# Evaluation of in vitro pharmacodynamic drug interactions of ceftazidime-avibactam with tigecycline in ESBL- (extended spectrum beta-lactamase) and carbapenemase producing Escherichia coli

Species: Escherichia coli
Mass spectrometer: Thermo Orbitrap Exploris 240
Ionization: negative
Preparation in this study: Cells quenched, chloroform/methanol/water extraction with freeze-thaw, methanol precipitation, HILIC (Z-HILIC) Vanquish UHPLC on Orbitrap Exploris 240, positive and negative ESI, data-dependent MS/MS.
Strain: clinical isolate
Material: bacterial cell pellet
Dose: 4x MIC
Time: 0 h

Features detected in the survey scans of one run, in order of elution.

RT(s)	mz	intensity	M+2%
1033	156.991	2.8e5	-
1034	61.018	1.9e6	-
1035	60.017	8.8e4	-
1036	65.015	2.8e5	-
1037	172.958	1.1e6	-
1038	146.966	2.8e5	-
1039	116.929	4.5e5	-
1041	61.018	1.9e6	-
1043	73.030	4.4e5	-
1043	166.984	2.5e5	-
1044	83.025	4.9e5	-
1044	116.929	4.5e5	-
1044	179.038	1.8e5	-
1045	61.018	1.9e6	-
1046	172.958	1.0e6	-
1048	61.018	1.9e6	-
1048	73.030	4.5e5	-
1049	203.023	1.3e5	-
1050	61.018	1.8e6	-
1050	172.958	1.0e6	-
1050	179.038	1.8e5	-
1050	201.026	9.5e5	-
1050	154.948	2.3e5	-
1051	89.024	4.1e5	-
1051	65.015	2.3e5	-
1053	172.958	1.1e6	-
1053	133.014	7.8e5	-
1054	61.018	1.8e6	-
1054	173.958	1.0e5	-
1054	156.991	2.9e5	-
1055	61.018	1.8e6	-
1056	106.041	2.6e5	-
1056	133.014	7.6e5	-
1056	65.015	2.7e5	-
1058	61.018	1.9e6	-
1058	172.958	1.0e6	-
1058	133.014	7.9e5	-
1058	116.929	4.2e5	-
1058	89.024	4.1e5	-
1059	201.026	9.7e5	-
1059	61.018	1.8e6	-
1059	155.002	9.2e5	-
1059	127.001	1.2e5	-
1061	194.906	1.8e6	-
1061	133.014	7.1e5	-
1063	73.030	4.6e5	-
1063	65.015	3.0e5	-
1064	133.014	6.7e5	-
1065	141.017	1.4e6	-
1065	146.966	3.3e5	-
1069	61.018	1.9e6	-
1070	61.018	1.8e6	-
1071	73.030	4.5e5	-
1071	61.018	1.9e6	-
1071	156.991	3.0e5	-
1073	61.018	1.8e6	-
1075	116.973	8.5e4	-
1076	68.014	2.1e5	-
1076	65.015	4.2e5	-
1077	121.030	8.5e4	-
1079	61.018	1.9e6	-
1079	179.038	1.8e5	-
1079	91.030	1.8e5	-
1080	61.018	1.9e6	-
1080	60.017	9.8e4	-
1081	141.017	1.2e6	-
1081	156.991	2.4e5	-
1082	61.018	1.9e6	-
1085	73.030	4.8e5	-
1085	146.966	4.7e5	-
1085	145.052	8.0e4	-
1086	61.018	1.9e6	-
1086	155.002	8.8e5	-
1088	61.018	1.9e6	-
1090	146.966	4.6e5	-
1090	106.041	1.2e6	-
1090	65.015	5.5e5	-
1090	145.052	9.0e4	-
1093	61.018	2.0e6	-
1093	73.030	5.1e5	-
1094	116.929	5.3e5	-
1095	121.030	7.9e4	-
1096	61.018	2.0e6	-
1098	65.015	4.9e5	-
1099	106.041	1.0e6	-
1100	61.018	1.9e6	-
1100	116.929	5.6e5	-
1101	156.991	1.9e5	-
1102	73.030	5.6e5	-
1102	65.015	5.6e5	-
1103	155.002	9.5e5	-
1103	145.052	1.4e5	-
1105	61.018	2.1e6	-
1105	167.837	3.4e5	-
1107	61.018	2.0e6	-
1107	171.832	1.2e5	-
1108	83.025	9.1e5	-
1108	68.014	2.1e5	-
1108	61.018	2.0e6	-
1109	169.834	3.1e5	-
